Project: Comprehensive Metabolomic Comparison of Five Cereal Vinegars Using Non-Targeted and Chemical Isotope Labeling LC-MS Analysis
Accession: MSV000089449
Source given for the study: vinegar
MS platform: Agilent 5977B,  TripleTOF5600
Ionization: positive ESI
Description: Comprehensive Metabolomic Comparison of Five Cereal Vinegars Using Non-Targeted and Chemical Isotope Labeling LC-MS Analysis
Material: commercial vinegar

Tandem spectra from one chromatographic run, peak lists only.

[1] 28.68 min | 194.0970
135.0417 [999]
107.0492 [760]
77.0400 [507]
58.0674 [144]
79.0557 [56]
51.0265 [50]
55.0206 [47]
65.0435 [25]

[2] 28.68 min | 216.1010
126.0892 [999]
198.1065 [816]
92.8984 [375]
71.0489 [328]
198.1227 [313]
146.0821 [269]
86.0986 [206]
72.0824 [142]
57.9336 [42]

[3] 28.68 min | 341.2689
152.0610 [999]
91.0573 [851]
165.0677 [405]
139.1132 [318]
161.1303 [229]
67.0550 [166]
111.1230 [142]
215.0242 [132]
81.0717 [122]
171.1135 [118]
151.0567 [111]
65.0441 [109]
138.9959 [106]
229.0265 [68]
147.1185 [55]

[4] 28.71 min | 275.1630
202.0449 [999]
201.0395 [634]
202.0618 [485]
192.9371 [379]
153.0675 [253]
81.0710 [246]
84.9611 [63]
70.0717 [57]

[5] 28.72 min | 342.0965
342.0935 [999]
127.0073 [158]
153.0640 [156]
84.9631 [92]
91.0537 [38]
296.1239 [34]

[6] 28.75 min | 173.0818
90.9037 [999]
76.0243 [339]
71.0611 [304]
131.9265 [207]
84.9585 [205]
103.0353 [141]
69.0431 [138]
72.9393 [130]
90.9783 [106]
62.9852 [88]
74.9526 [72]
55.9370 [62]
103.0281 [56]
70.0546 [46]
55.9449 [41]
84.9832 [26]

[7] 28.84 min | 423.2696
423.2674 [999]
340.7866 [148]
261.0327 [129]
217.0455 [118]
217.0549 [79]

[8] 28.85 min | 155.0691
67.9355 [999]
72.9333 [402]
82.0627 [244]
81.0660 [121]
51.9451 [49]

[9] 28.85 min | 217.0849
199.1129 [999]
55.0568 [832]
74.9306 [613]
83.0488 [430]
111.1134 [249]
69.0718 [196]
128.0646 [134]
70.0682 [99]

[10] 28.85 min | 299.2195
283.0440 [999]
267.0171 [529]
250.9905 [396]
192.9992 [161]
156.8897 [145]
73.0484 [115]
250.9757 [97]
248.9868 [95]
207.0089 [86]
140.1431 [71]
97.0685 [59]
282.0533 [50]
281.0564 [50]
193.0080 [42]
121.1031 [26]
203.0010 [21]

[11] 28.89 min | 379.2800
379.2755 [999]
185.0742 [465]
93.0720 [165]

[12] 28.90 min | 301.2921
283.2845 [999]
127.0063 [349]
255.1346 [249]
301.2950 [247]
252.9742 [213]
100.0744 [201]
84.9612 [123]
283.2644 [113]
145.9695 [108]
140.9226 [106]
86.0607 [103]
172.8745 [88]
153.9716 [83]
285.0544 [75]
70.0671 [56]
126.9965 [50]
240.2188 [35]
207.0097 [32]

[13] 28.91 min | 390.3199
357.0716 [999]
268.9948 [660]
373.1046 [210]
250.9719 [193]
268.0002 [178]
252.9712 [166]
73.0476 [139]
252.9437 [97]
267.0088 [83]
222.9493 [71]
250.9851 [70]
75.0445 [67]
266.9911 [55]
228.1185 [41]
208.0368 [39]
207.0323 [39]
270.9680 [33]
265.0335 [33]

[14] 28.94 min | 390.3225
268.9987 [999]
357.0635 [995]
357.0794 [992]
73.0495 [516]
250.9770 [368]
252.9739 [256]
268.9731 [238]
287.0027 [229]
266.9893 [190]
267.0209 [190]
252.9503 [185]
283.0384 [146]
268.0100 [142]
190.9993 [80]
373.0960 [56]
373.1178 [56]
84.9578 [53]
283.0484 [49]

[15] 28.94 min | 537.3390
537.3335 [999]
282.0521 [788]
281.0483 [645]
327.9608 [241]
342.0234 [189]
147.0656 [172]
504.1177 [160]
504.0884 [158]
416.0341 [127]
416.0552 [120]
326.9590 [112]
265.0183 [108]
259.1139 [78]
341.0177 [69]
266.0106 [66]
73.0469 [64]
221.0840 [60]
259.1490 [52]

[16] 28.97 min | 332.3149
332.3118 [999]
296.2863 [316]
279.2336 [198]
314.2990 [140]
279.2136 [132]
56.0506 [118]
98.9862 [118]
74.0616 [105]
95.0890 [77]
84.9579 [73]
207.0320 [57]
71.9520 [33]

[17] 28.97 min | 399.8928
210.9215 [999]
172.8602 [684]
174.8588 [590]
358.8506 [423]
74.9314 [322]
118.9170 [284]
172.8669 [244]
266.8525 [243]
264.8630 [242]
154.8879 [185]
102.9274 [151]
266.8712 [121]
228.8929 [112]
174.8498 [98]
382.2978 [73]
355.0956 [70]
60.0828 [58]
208.1239 [54]

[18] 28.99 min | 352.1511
282.1644 [999]
282.1454 [399]
55.0612 [88]

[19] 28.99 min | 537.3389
537.3408 [999]
281.0496 [439]
282.0532 [341]
504.1059 [154]
259.1161 [134]
147.0662 [88]
221.0782 [84]
342.0211 [70]
266.0205 [70]
326.9656 [69]
520.1425 [65]
327.9663 [65]
207.0326 [63]
222.0837 [51]
326.9482 [43]
148.0668 [41]
416.0467 [39]
416.0289 [39]

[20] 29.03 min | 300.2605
282.2782 [999]
268.0189 [608]
284.0498 [476]
176.8484 [198]
251.9840 [189]
84.9611 [164]
282.1300 [150]
81.0698 [107]
69.0712 [74]
57.0705 [45]
198.9315 [42]
140.9100 [35]

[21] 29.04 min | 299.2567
267.0173 [999]
283.0518 [844]
250.9805 [472]
207.0165 [135]
191.9985 [130]
178.9879 [126]
67.0553 [103]
156.8861 [79]
235.2383 [48]
57.0727 [47]
84.9625 [29]

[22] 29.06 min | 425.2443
425.2420 [999]
323.1764 [325]
319.1494 [311]
355.1653 [302]
249.0675 [205]
337.1514 [95]
307.1483 [93]
389.2190 [67]
237.0615 [60]
253.0928 [60]
377.2226 [55]
267.0786 [53]
185.0993 [48]
365.1858 [45]
219.0611 [38]
213.0421 [38]
71.0866 [34]
389.2321 [28]

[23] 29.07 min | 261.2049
199.1689 [999]
201.8830 [566]
120.0829 [339]
84.9573 [326]
136.0733 [310]
215.1172 [259]
160.9923 [224]
98.9785 [176]
173.8574 [175]
217.0631 [130]
95.0841 [129]
201.0860 [125]
113.8704 [94]
113.0331 [94]
77.0410 [78]
69.0730 [73]
56.9672 [67]
134.9715 [51]

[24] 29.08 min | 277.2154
235.1764 [999]
156.8904 [871]
194.9362 [728]
81.0380 [313]
217.8581 [257]
217.9831 [257]
84.9586 [240]
74.9330 [226]
65.0424 [140]
56.9650 [131]
157.0390 [109]
84.9677 [80]

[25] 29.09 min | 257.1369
121.0166 [999]
118.9952 [465]
174.8539 [278]
166.0699 [244]
156.8920 [237]
142.0835 [226]
75.0287 [205]
174.8608 [196]
55.9354 [192]
84.9604 [185]
148.0735 [173]
134.0925 [164]
241.0673 [147]
104.9807 [145]
197.0402 [133]
189.0793 [130]
98.0984 [117]
197.8741 [100]

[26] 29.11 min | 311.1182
311.1185 [999]
221.0857 [165]
293.1962 [145]
207.0266 [136]
309.1077 [112]
205.0764 [91]
282.1033 [89]
190.9984 [88]
281.1056 [83]
280.0967 [83]
207.0383 [76]
73.0497 [57]
206.0807 [52]
209.1176 [51]
91.0552 [47]
282.1181 [36]
268.1088 [35]
196.9479 [30]

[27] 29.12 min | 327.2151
98.9844 [999]
327.2117 [266]
152.0608 [253]
215.0250 [204]
251.0466 [176]
153.0696 [169]
80.9763 [162]
233.0352 [148]
77.0413 [139]
174.9937 [137]
228.0928 [103]
151.0543 [76]
168.0528 [60]
229.1000 [39]
202.0804 [37]
184.8686 [35]
250.9992 [34]
227.0858 [33]

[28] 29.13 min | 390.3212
357.0637 [999]
268.9928 [879]
73.0505 [340]
267.0036 [300]
326.3090 [291]
283.0453 [284]
268.0016 [251]
252.9678 [244]
267.0165 [175]
250.9814 [170]
281.0571 [154]
390.3230 [151]
373.0867 [118]
355.2646 [116]
282.2877 [103]
132.0706 [97]
202.8952 [87]
132.0592 [79]

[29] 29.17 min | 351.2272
249.1844 [999]
351.2237 [690]
172.1200 [637]
171.1164 [559]
164.1057 [471]
143.0894 [458]
232.8297 [449]
87.0633 [302]
280.0962 [296]
115.0964 [269]
291.7963 [201]
88.0634 [193]
116.0957 [190]
146.0922 [178]
72.0808 [175]
136.1145 [172]
167.1089 [152]
290.9713 [151]

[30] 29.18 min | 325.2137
73.0666 [999]
280.0918 [953]
213.0849 [525]
150.0244 [459]
170.9981 [451]
202.0460 [426]
149.0205 [384]
152.8267 [296]
182.8631 [243]
82.9913 [205]
279.0894 [200]
209.1162 [173]
107.0921 [155]
149.9071 [147]
265.0267 [146]
131.0838 [137]
204.8872 [129]
165.0747 [115]

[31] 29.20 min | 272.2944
272.2912 [999]
156.8887 [540]
254.2458 [260]
57.0730 [159]
95.0951 [103]
75.0356 [91]
112.9011 [75]
84.9565 [65]
213.0946 [51]

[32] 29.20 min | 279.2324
149.0227 [999]
201.0439 [163]
121.0270 [116]
65.0411 [40]
93.0333 [39]
173.0497 [26]

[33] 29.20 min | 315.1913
187.1138 [999]
213.1224 [388]
187.1018 [333]
265.0163 [288]
98.9750 [264]
171.0045 [232]
282.0471 [223]
147.1261 [215]
117.0686 [192]
201.8503 [189]
157.0549 [166]
84.9604 [163]
269.0822 [145]
269.1875 [73]
56.9479 [67]
207.0239 [64]

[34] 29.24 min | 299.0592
283.0468 [999]
267.0193 [687]
250.9867 [600]
192.9962 [193]
207.0043 [153]
207.0269 [153]
180.9966 [143]
209.0257 [120]
116.0517 [108]
281.0375 [99]
178.9748 [95]
84.9613 [94]
148.0203 [86]
192.0035 [82]
133.0927 [82]
73.0474 [81]
55.0552 [79]
150.0205 [73]

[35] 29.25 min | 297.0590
281.0493 [999]
248.9881 [737]
265.0187 [627]
116.0522 [240]
190.9995 [202]
148.0239 [199]
207.0328 [191]
88.0216 [171]
205.0168 [148]
73.0503 [110]
178.9981 [94]
59.9921 [93]
202.9930 [60]
72.0831 [53]
140.9152 [36]
162.9675 [32]
192.9859 [30]
176.9901 [30]

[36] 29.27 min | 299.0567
283.0511 [999]
267.0151 [446]
250.9797 [343]
116.0509 [310]
211.8224 [290]
283.0367 [288]
209.0334 [248]
148.0223 [215]
88.0218 [204]
211.0754 [129]
192.9970 [124]
248.9990 [105]
209.0412 [96]
73.0497 [76]
71.0873 [75]
180.9978 [60]
177.8616 [59]
156.8861 [55]

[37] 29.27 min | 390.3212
357.0626 [999]
268.9924 [970]
357.0751 [606]
390.3199 [430]
266.9990 [320]
283.0424 [274]
252.9574 [260]
73.0478 [251]
268.0023 [222]
90.0595 [169]
223.9177 [163]
372.3391 [157]
207.0271 [156]
282.0496 [137]
250.9827 [129]
270.9817 [90]
252.9798 [86]
230.8037 [83]

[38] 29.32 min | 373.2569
268.9987 [999]
357.0671 [513]
252.9648 [500]
267.0061 [386]
73.0478 [325]
283.0458 [162]
250.9834 [160]
268.0014 [149]
270.9779 [130]
250.9673 [128]
224.9350 [77]
251.9674 [71]
209.0348 [64]
75.0435 [63]
283.0602 [60]
355.2303 [54]
74.0478 [53]
207.0075 [51]

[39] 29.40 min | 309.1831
193.1241 [999]
151.0746 [212]
123.0430 [139]
291.1855 [67]
309.1849 [55]
137.0952 [55]
99.0857 [49]
95.0866 [38]
291.1958 [36]
109.0342 [35]
71.0905 [35]
263.1152 [34]
263.1967 [34]
115.8663 [34]
157.0972 [29]
81.0370 [28]
180.1160 [28]
179.1135 [28]

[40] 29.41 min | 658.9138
73.0642 [999]

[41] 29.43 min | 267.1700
98.9842 [999]
156.8895 [867]
80.9739 [343]
84.9618 [128]
57.0764 [52]
56.9645 [52]
55.9360 [52]

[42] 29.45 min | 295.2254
84.9616 [999]
207.0790 [780]
152.1046 [446]
91.0538 [345]
56.9651 [273]
73.0455 [154]

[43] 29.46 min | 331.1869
331.1851 [999]
98.9845 [396]
313.0348 [147]
285.0476 [91]
167.0453 [87]
80.9773 [63]
195.0367 [38]
80.9706 [24]
295.0131 [23]
113.0565 [14]

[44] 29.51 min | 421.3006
130.0863 [999]
149.0307 [535]
247.1697 [534]
259.1654 [352]

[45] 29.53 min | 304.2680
91.0555 [999]
212.2372 [758]
58.0683 [201]
65.0411 [66]

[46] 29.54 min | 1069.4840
1069.4994 [999]
603.2654 [153]
155.0694 [134]
346.1552 [103]
1052.4657 [68]
259.1133 [45]
328.1535 [38]
69.0377 [26]
155.0823 [26]
604.2580 [17]
603.2419 [17]

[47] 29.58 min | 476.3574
476.3601 [999]
353.1322 [214]
104.1022 [122]
104.1095 [19]

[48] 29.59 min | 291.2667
165.0890 [999]
81.0699 [210]
79.0571 [207]
107.0908 [201]
165.1030 [166]
67.0566 [149]
291.2651 [133]
163.1159 [132]
161.0569 [132]
245.1898 [122]
131.0887 [119]
208.9065 [112]
140.8967 [92]
55.0575 [87]
69.0721 [86]
121.0636 [86]
81.0366 [70]
80.0243 [70]

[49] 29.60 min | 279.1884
149.0233 [999]
201.0458 [203]
121.0279 [107]
65.0404 [46]
93.0349 [38]
173.0536 [31]
77.0408 [25]
57.0732 [20]

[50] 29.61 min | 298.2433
249.9875 [999]
282.0568 [835]
266.0178 [678]
191.9926 [163]
192.0084 [155]
134.0257 [142]
176.9809 [126]
206.0212 [110]
207.0393 [88]
215.8752 [68]
208.0264 [66]
73.0498 [66]
190.9967 [64]
206.0083 [56]
98.9808 [46]
180.0005 [41]
74.0465 [40]
267.9965 [25]

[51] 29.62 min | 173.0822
90.9053 [999]
55.9390 [307]
131.9352 [236]
132.0008 [157]
88.0140 [154]
80.9968 [148]
103.0299 [125]
76.0256 [119]
131.9251 [94]
73.9402 [94]
70.0571 [92]
69.0437 [45]
71.9293 [23]
62.9803 [22]

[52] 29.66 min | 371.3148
266.9984 [999]
250.9670 [440]
355.0683 [343]
73.0484 [270]
281.0493 [208]
265.0205 [193]
248.9904 [173]
222.9337 [99]
178.9625 [93]
268.9776 [76]
133.0163 [75]
191.0030 [74]
129.0547 [68]
111.0424 [56]
207.0314 [53]
149.0400 [46]
178.9974 [44]
355.0400 [44]

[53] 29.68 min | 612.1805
357.0775 [999]
355.0760 [996]
612.1827 [878]
266.9971 [864]
283.0493 [445]
402.9726 [318]
328.9580 [288]
73.0484 [260]
268.9875 [238]
147.0707 [208]
417.0165 [162]
356.0671 [150]
223.0781 [138]
223.0893 [118]
75.0461 [115]
265.0024 [86]
400.9922 [53]
386.9532 [52]

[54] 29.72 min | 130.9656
72.9385 [999]
103.0534 [460]
84.0464 [364]
77.0419 [348]
57.9359 [323]
55.9370 [317]
71.9309 [275]
89.9068 [228]
84.0837 [169]
78.0446 [150]
71.9553 [96]
56.9651 [86]
56.0520 [85]
91.0531 [81]
81.9419 [77]
51.0237 [61]
85.0490 [52]
81.9356 [51]

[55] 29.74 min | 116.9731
70.0660 [999]
71.9268 [339]
55.9603 [150]
61.0316 [104]
57.9353 [101]
56.9683 [101]
69.0513 [55]

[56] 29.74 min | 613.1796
613.1880 [999]
357.0613 [902]
358.0638 [691]
356.0664 [545]
224.0926 [295]
269.0010 [282]
282.0425 [192]
281.0535 [165]
222.0924 [147]
355.0788 [139]
221.0809 [110]
73.0511 [107]
418.0222 [101]
147.0679 [92]
148.0648 [90]
328.9547 [89]
282.0671 [83]
267.9933 [83]

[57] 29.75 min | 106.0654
106.0669 [999]
77.0380 [699]
64.9803 [559]
78.0361 [551]
51.0255 [470]
55.9397 [311]
50.0198 [196]

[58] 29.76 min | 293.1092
91.0567 [999]
149.0228 [451]
201.0478 [437]
261.0699 [398]
201.0048 [87]

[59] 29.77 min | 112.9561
71.9287 [999]
72.9399 [455]
55.0588 [351]
55.9344 [177]
54.9430 [44]

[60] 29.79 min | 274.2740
274.2715 [999]
201.0444 [619]
256.2610 [227]
88.0760 [133]
70.0636 [46]
128.0621 [41]
173.0535 [24]
70.0718 [23]
57.0796 [21]
